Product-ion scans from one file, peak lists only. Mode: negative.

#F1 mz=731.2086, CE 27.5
61.9884 : 140
82.0297 : 100
83.0137 : 130
98.0248 : 1720
111.9960 : 270
126.0115 : 260
197.0488 : 470
207.0331 : 220
223.0280 : 2460
225.0438 : 2100
268.9731 : 270
269.0335 : 10000
270.0363 : 270
271.0313 : 270
706.0880 : 100

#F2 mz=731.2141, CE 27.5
59.0138 : 200
61.9884 : 100
69.0773 : 390
69.0813 : 160
78.9591 : 2010
79.9575 : 400
96.9602 : 10000
96.9695 : 2240
119.0504 : 110
122.0249 : 5620
238.0034 : 190
280.0136 : 750
327.1591 : 110
343.0255 : 250
450.1929 : 160
573.2239 : 1030
574.2231 : 100
671.1874 : 100

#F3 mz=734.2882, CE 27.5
61.9883 : 10000
96.9602 : 2410
347.1863 : 990
348.1895 : 120
509.2396 : 630
671.2930 : 1780
672.2984 : 200

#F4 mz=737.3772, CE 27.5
65.0033 : 3259
92.9982 : 630
96.9931 : 800
108.9932 : 260
110.0012 : 140
119.0504 : 1830
120.9932 : 360
136.9882 : 2639
139.0036 : 110
152.0358 : 130
164.9831 : 7998
165.9908 : 500
177.9908 : 100
180.0302 : 120
215.0357 : 240
257.0449 : 310
285.0407 : 10000
286.0437 : 300
286.0726 : 570

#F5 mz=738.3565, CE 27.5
61.9884 : 10000

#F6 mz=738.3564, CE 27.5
61.9883 : 10000

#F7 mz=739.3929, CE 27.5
65.0033 : 2469
92.9983 : 440
96.9932 : 500
120.9933 : 270
136.9882 : 2190
137.9917 : 170
164.9830 : 4670
173.0614 : 230
177.9907 : 200
197.0610 : 190
199.0400 : 420
227.0352 : 190
241.0510 : 710
242.0545 : 390
243.0654 : 430
269.0457 : 10000
270.0493 : 460
285.0411 : 240
287.0562 : 5718
288.0592 : 240
455.0963 : 270
575.1434 : 230

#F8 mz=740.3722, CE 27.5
61.9884 : 10000

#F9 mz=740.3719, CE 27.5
61.9883 : 10000
269.0467 : 110

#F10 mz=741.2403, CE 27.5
59.0138 : 130
61.9884 : 270
70.0552 : 160
119.0140 : 160
134.0377 : 410
149.0245 : 430
150.0324 : 700
161.0244 : 190
162.0324 : 10000
163.0365 : 430
164.0479 : 420
165.0558 : 570
175.0037 : 820
177.0559 : 9980
178.0595 : 410
190.0275 : 1750
195.0665 : 130
205.0506 : 2020
223.0611 : 410
367.1038 : 2529
563.1771 : 1530
741.2379 : 480

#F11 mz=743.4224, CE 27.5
183.0121 : 1210
184.0202 : 140
197.0278 : 1290
198.0355 : 470
230.0250 : 130
311.1687 : 10000
312.1722 : 650

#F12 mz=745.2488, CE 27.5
59.0139 : 10000
99.8839 : 260
103.0151 : 8379
164.9142 : 230
311.1689 : 680
336.3338 : 250
502.9799 : 290
555.1866 : 470

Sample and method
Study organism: Scutellaria barbata
Instrument: Q Exactive
Study: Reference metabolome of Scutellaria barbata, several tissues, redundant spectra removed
